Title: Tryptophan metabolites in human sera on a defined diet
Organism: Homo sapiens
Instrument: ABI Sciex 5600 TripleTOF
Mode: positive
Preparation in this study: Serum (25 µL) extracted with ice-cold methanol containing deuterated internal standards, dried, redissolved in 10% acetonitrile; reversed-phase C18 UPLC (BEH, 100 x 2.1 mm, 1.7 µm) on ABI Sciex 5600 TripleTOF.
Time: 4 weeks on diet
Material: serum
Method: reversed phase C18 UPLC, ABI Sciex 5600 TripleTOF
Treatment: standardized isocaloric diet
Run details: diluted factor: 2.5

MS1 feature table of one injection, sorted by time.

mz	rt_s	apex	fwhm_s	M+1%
454.839	805	8.1e2	11	-
451.858	805	7.2e2	9	-
465.360	805	7.2e2	14	-
473.875	805	6.6e2	16	-
443.348	805	6.4e2	14	49
281.204	805	6.3e2	16	-
298.307	805	5.9e2	11	-
483.356	805	5.7e2	16	-
172.150	805	4.8e2	11	-
487.378	805	4.8e2	16	-
466.370	805	2.9e2	14	-
437.309	805	2.8e2	21	-
212.188	805	2.5e2	25	-
241.207	805	2.3e2	16	-
319.231	805	2.1e2	21	-
440.867	805	2.1e2	11	-
395.373	805	1.4e2	30	-
487.414	805	9.3e1	21	-
429.841	807	6.7e2	9	62
392.333	807	5.8e2	67	-
277.246	807	5.0e2	32	-
407.826	807	5.0e2	12	-
310.235	807	4.2e2	11	-
332.304	807	3.8e2	11	-
419.363	807	3.5e2	60	-
255.260	807	3.4e2	14	-
252.259	807	3.1e2	14	-
170.134	807	2.9e2	16	-
447.399	807	2.8e2	18	-
349.226	807	2.7e2	48	-
253.244	807	2.4e2	14	-
399.816	807	2.3e2	28	-
479.386	807	1.5e2	21	-
217.218	807	1.5e2	18	-
240.222	807	1.1e2	11	-
437.301	810	4.0e2	18	-
276.262	810	3.8e2	16	-
365.329	810	3.7e2	12	-
433.425	810	3.5e2	14	-
67.033	812	6.0e2	85	-
373.316	812	4.7e2	23	-
427.321	812	3.5e2	25	-
251.192	812	2.6e2	18	-
179.197	812	2.4e2	28	-
156.152	812	1.4e2	30	-
498.399	814	8.2e2	16	-
229.168	814	7.2e2	11	-
293.243	814	6.6e2	14	-
266.669	814	6.6e2	11	-
275.230	814	6.1e2	14	-
451.323	814	3.8e2	18	-
372.406	814	3.2e2	16	-
279.410	814	3.2e2	18	-
167.159	814	2.8e2	14	-
350.296	814	2.7e2	14	-
165.179	814	2.6e2	21	-
442.345	814	2.5e2	12	-
147.130	814	2.3e2	16	-
259.230	814	2.3e2	14	-
184.188	814	2.2e2	28	-
239.261	814	1.7e2	16	-
247.265	814	1.3e2	21	-
200.185	817	6.8e2	18	-
412.321	817	4.7e2	53	-
324.326	817	3.1e2	44	-
367.288	817	3.0e2	14	-
378.305	817	2.7e2	18	-
289.283	817	1.9e2	11	-
165.143	817	1.3e2	14	-
137.145	817	1.1e2	16	-
380.320	819	7.8e2	9	34
494.886	819	5.2e2	21	-
342.338	819	5.1e2	25	-
340.323	819	4.4e2	39	-
367.343	819	4.1e2	11	-
471.363	819	4.0e2	23	-
441.348	819	3.9e2	37	-
491.908	819	3.4e2	9	-
368.228	819	3.0e2	32	-
457.362	819	2.7e2	16	-
207.195	819	2.7e2	14	-
365.233	819	2.5e2	32	-
397.879	819	1.1e2	14	-
291.681	821	6.0e2	18	-
197.174	821	4.6e2	9	-
469.891	821	3.3e2	11	60
210.207	821	2.2e2	18	-
123.127	821	1.3e2	32	-
107.094	821	1.1e2	32	-
97.109	821	1.1e2	14	-
224.189	821	9.6e1	11	-
220.190	823	7.5e2	11	-
428.337	823	7.3e2	9	52
295.295	823	7.3e2	23	-
364.324	823	6.9e2	28	-
294.200	823	6.7e2	14	-
424.328	823	6.2e2	14	40
163.164	823	6.2e2	18	21
181.177	823	6.1e2	11	-
340.358	823	5.9e2	9	-
429.338	823	4.0e2	11	-
417.346	823	3.5e2	18	76
399.374	823	3.1e2	14	-
447.875	823	3.1e2	11	-
192.167	823	2.8e2	11	-
179.160	823	2.8e2	14	-
95.093	823	2.7e2	25	-
170.170	823	2.4e2	18	-
382.485	823	2.3e2	23	-
437.319	823	2.3e2	11	-
385.386	823	2.3e2	23	-
161.147	823	2.2e2	41	-
332.275	823	2.2e2	16	-
295.356	823	2.2e2	18	-
350.346	823	2.2e2	25	-
149.146	823	2.2e2	32	-
433.348	823	2.1e2	14	-
391.378	823	2.0e2	37	-
151.162	823	1.8e2	25	-
81.076	823	1.6e2	28	-
358.345	823	1.5e2	41	-
397.356	826	8.1e2	9	-
182.178	826	2.1e2	14	-
121.112	826	2.1e2	28	-
343.370	826	1.9e2	28	-
159.153	826	1.6e2	55	-
413.828	826	1.3e2	23	-
133.113	826	1.1e2	34	-
460.336	828	6.5e2	14	-
237.210	828	2.0e2	21	-
186.168	830	7.9e2	16	-
415.370	830	4.2e2	18	-
169.139	830	4.1e2	14	-
322.307	833	6.5e2	7	-
237.248	833	5.5e2	18	-
486.361	833	5.5e2	12	-
414.835	833	3.7e2	16	-
487.390	833	3.6e2	9	-
223.192	833	2.6e2	9	-
423.319	833	2.5e2	37	-
423.821	833	2.3e2	74	-
499.049	833	2.2e2	9	-
313.314	833	2.1e2	34	-
447.432	833	1.9e2	23	-
392.820	833	1.8e2	12	-
338.298	833	1.3e2	18	-
224.225	833	1.2e2	30	-
391.293	833	1.0e2	16	-
115.121	833	9.5e1	23	-
287.305	833	8.9e1	21	-
282.309	835	7.3e2	14	-
373.283	835	7.1e2	14	-
284.291	835	5.9e2	9	-
411.818	835	4.8e2	32	-
341.354	835	3.6e2	30	-
498.917	835	3.1e2	14	-
55.011	835	2.4e2	53	-
349.224	835	1.6e2	25	-
123.109	835	1.1e2	32	-
199.116	835	9.7e1	14	-
136.074	835	9.5e1	55	-
494.383	837	8.0e2	11	-
184.091	837	6.4e2	12	-
313.273	837	5.0e2	11	-
447.327	837	3.8e2	14	-
312.289	837	3.2e2	9	-
379.253	837	2.5e2	7	-
204.159	837	2.4e2	9	-
335.257	837	2.1e2	23	-
359.353	837	1.9e2	7	-
467.346	837	1.7e2	25	-
479.880	840	5.5e2	14	-
446.370	840	5.2e2	9	57
172.150	840	5.1e2	21	-
155.121	840	4.5e2	23	-
476.900	840	4.1e2	11	74
425.339	840	3.7e2	14	-
307.298	840	3.1e2	14	-
109.110	840	3.0e2	80	-
114.101	840	2.9e2	106	-
153.105	840	1.5e2	14	-
463.395	840	1.5e2	23	-
173.096	840	1.3e2	11	-
118.096	840	8.9e1	179	-
188.074	840	8.6e1	28	-
433.377	842	6.2e2	14	-
299.253	842	4.7e2	11	-
249.213	842	4.2e2	7	-
219.232	842	3.2e2	11	-
251.227	842	2.8e2	11	-
229.221	842	2.5e2	7	-
480.399	842	2.0e2	28	-
212.186	842	1.9e2	11	-
198.169	842	1.9e2	16	-
220.133	842	1.8e2	23	-
337.206	842	1.8e2	25	-
411.388	842	1.7e2	32	-
220.204	842	1.2e2	34	-
163.127	842	1.2e2	18	-
143.972	842	1.0e2	28	-
257.202	844	6.6e2	11	-
443.859	844	6.2e2	18	-
447.338	844	4.6e2	14	-
226.240	844	3.1e2	11	-
454.883	844	2.9e2	11	-
253.242	844	2.6e2	11	-
199.189	844	2.0e2	18	-
435.345	846	6.8e2	16	-
424.353	846	4.0e2	9	-
491.031	846	2.2e2	16	-
405.419	846	1.6e2	30	-
300.178	846	1.0e2	14	-
313.323	846	8.5e1	21	-
371.358	851	2.1e2	25	-
495.892	851	1.8e2	18	-
371.148	851	1.1e2	21	-
365.178	853	8.1e2	9	-
334.289	853	6.7e2	25	-
276.263	853	5.4e2	18	-
269.238	853	4.0e2	11	-
55.044	853	3.9e2	21	-
421.843	853	3.8e2	14	-
52.021	853	3.5e2	23	-
240.124	853	2.9e2	18	-
421.325	853	2.5e2	18	-
413.831	853	2.1e2	23	-
490.695	853	1.9e2	16	-
221.177	853	9.6e1	30	-
410.810	856	5.9e2	11	-
313.271	856	5.5e2	14	-
488.381	856	5.5e2	14	-
447.399	856	5.4e2	9	-
282.284	856	5.0e2	16	-
391.402	856	4.0e2	14	-
400.324	856	2.3e2	14	-
465.411	856	1.9e2	9	-
391.818	856	1.4e2	9	-
386.308	856	1.2e2	23	-
380.322	856	9.4e1	9	-
173.170	856	7.4e1	51	-
402.308	858	7.8e2	9	53
149.037	858	7.7e2	11	-
91.061	858	3.2e2	16	-
197.173	858	2.4e2	11	-
395.370	858	1.0e2	21	-
271.217	858	8.3e1	23	-
171.116	858	8.2e1	41	-
486.387	860	5.9e2	18	59
419.361	860	5.0e2	16	-
371.285	860	3.8e2	14	-
494.901	860	3.8e2	18	82
184.188	860	2.5e2	14	-
403.324	860	1.8e2	7	-
342.315	860	1.5e2	18	-
291.260	860	1.3e2	34	-
265.278	860	1.1e2	18	-
293.241	863	3.9e2	44	-
475.898	863	2.4e2	11	-
462.352	865	5.7e2	11	-
283.431	865	2.7e2	14	-
485.319	865	2.4e2	11	-
172.149	867	4.5e2	14	-
340.343	867	2.5e2	14	-
380.301	867	1.5e2	30	-
453.879	867	1.1e2	14	-
369.302	867	9.6e1	23	-
279.190	869	4.4e2	12	21
473.346	869	4.0e2	16	-
472.885	869	4.0e2	12	-
285.237	869	2.8e2	14	-
464.873	869	2.3e2	18	-
480.694	869	1.9e2	18	81
461.895	869	1.7e2	12	76
495.703	869	1.6e2	21	-
479.038	869	1.6e2	21	-
287.269	869	1.6e2	16	-
447.433	869	1.2e2	14	-
313.316	869	1.1e2	12	-
279.123	869	6.6e1	32	-
245.252	872	7.1e2	14	-
225.208	872	5.8e2	9	-
389.313	872	5.4e2	23	-
291.300	872	5.2e2	30	-
156.153	872	4.0e2	16	-
207.196	872	2.8e2	9	-
189.183	872	2.5e2	16	-
450.870	872	2.4e2	16	-
453.847	872	2.2e2	21	84
465.296	872	2.1e2	16	-
431.361	872	1.9e2	9	-
273.288	872	1.4e2	57	-
165.179	872	1.1e2	12	-
142.136	872	1.1e2	18	-
235.231	872	9.2e1	14	-
111.126	872	7.0e1	37	-
484.384	874	4.1e2	9	-
495.357	874	3.8e2	18	-
442.355	874	3.5e2	16	44
393.341	874	2.4e2	34	-
432.331	874	2.3e2	18	-
295.257	874	2.1e2	9	-
361.314	874	1.6e2	23	-
295.186	874	1.6e2	32	-
372.402	874	1.5e2	12	-
436.395	874	1.4e2	11	-
259.275	874	1.2e2	14	-
435.358	874	1.1e2	25	-
318.280	874	1.0e2	9	-
379.320	874	1.0e2	18	-
357.231	874	7.8e1	9	-
363.294	874	6.9e1	16	-
233.252	874	6.8e1	18	-
255.259	876	6.9e2	11	-
279.262	876	6.0e2	14	-
252.259	876	5.4e2	23	24
239.262	876	4.4e2	14	-
368.468	876	3.4e2	9	-
104.115	876	3.2e2	21	-
369.239	876	3.1e2	16	-
354.234	876	3.1e2	16	-
371.142	876	2.7e2	11	-
305.280	876	2.7e2	14	-
277.246	876	2.0e2	14	-
368.228	876	1.7e2	34	-
317.245	876	1.6e2	16	-
307.297	879	3.7e2	21	30
371.207	879	1.9e2	9	-
342.319	879	1.6e2	23	-
310.271	879	1.6e2	21	-
448.400	879	1.3e2	11	-
161.148	881	7.6e2	7	-
420.338	881	2.8e2	18	-
223.192	881	2.6e2	39	-
371.301	881	1.6e2	14	-
309.274	881	9.6e1	16	-
84.003	881	7.5e1	51	-
431.331	883	6.4e2	21	30
468.364	883	5.6e2	23	-
165.143	886	5.5e2	18	-
170.171	886	3.8e2	11	-
466.346	886	3.1e2	9	-
321.220	886	1.7e2	9	-
451.337	886	1.6e2	11	-
383.363	886	1.6e2	51	-
428.851	886	1.3e2	14	-
390.314	886	1.1e2	23	-
164.161	886	9.6e1	12	-
341.130	886	8.8e1	34	-
69.998	886	8.4e1	69	-
53.847	886	5.9e1	51	-
476.368	888	2.9e2	30	-
362.308	888	2.7e2	21	-
477.375	888	1.8e2	23	-
203.192	888	1.6e2	18	-
412.317	888	1.4e2	28	-
461.378	888	1.3e2	14	-
466.013	888	1.3e2	25	-
312.218	888	8.0e1	18	-
337.206	888	7.7e1	14	-
250.205	890	5.3e2	9	-
211.191	890	4.0e2	16	-
409.317	890	3.6e2	14	-
482.400	890	2.0e2	12	-
498.391	890	2.0e2	23	-
423.315	890	2.0e2	46	-
175.165	890	1.8e2	32	-
414.821	890	7.5e1	34	-
74.065	890	4.9e1	37	-
323.296	892	3.0e2	11	-
384.372	892	2.7e2	32	-
300.178	892	2.6e2	12	-
251.227	892	2.5e2	25	-
149.111	892	2.5e2	14	-
491.425	892	2.4e2	23	-
399.315	892	2.1e2	14	-
167.122	892	2.1e2	9	-
387.302	892	2.1e2	18	-
124.975	892	1.9e2	64	-
367.336	892	1.8e2	28	-
241.276	892	1.3e2	16	-
377.309	892	1.1e2	18	-
188.074	892	9.8e1	37	-
326.414	892	7.6e1	14	-
284.291	895	4.7e2	12	-
137.144	895	2.5e2	28	-
97.072	895	2.5e2	14	-
105.078	895	1.9e2	16	-
215.149	895	8.8e1	18	-
395.149	897	8.1e2	9	-
485.364	897	6.9e2	9	-
240.258	897	6.1e2	9	-
479.389	897	4.1e2	14	72
374.347	897	3.8e2	9	-
493.395	897	3.7e2	21	64
482.875	897	3.6e2	18	-
422.812	897	3.4e2	53	-
327.288	897	2.9e2	14	-
425.333	897	2.7e2	14	-
459.303	897	2.5e2	21	-
257.201	897	2.0e2	46	-
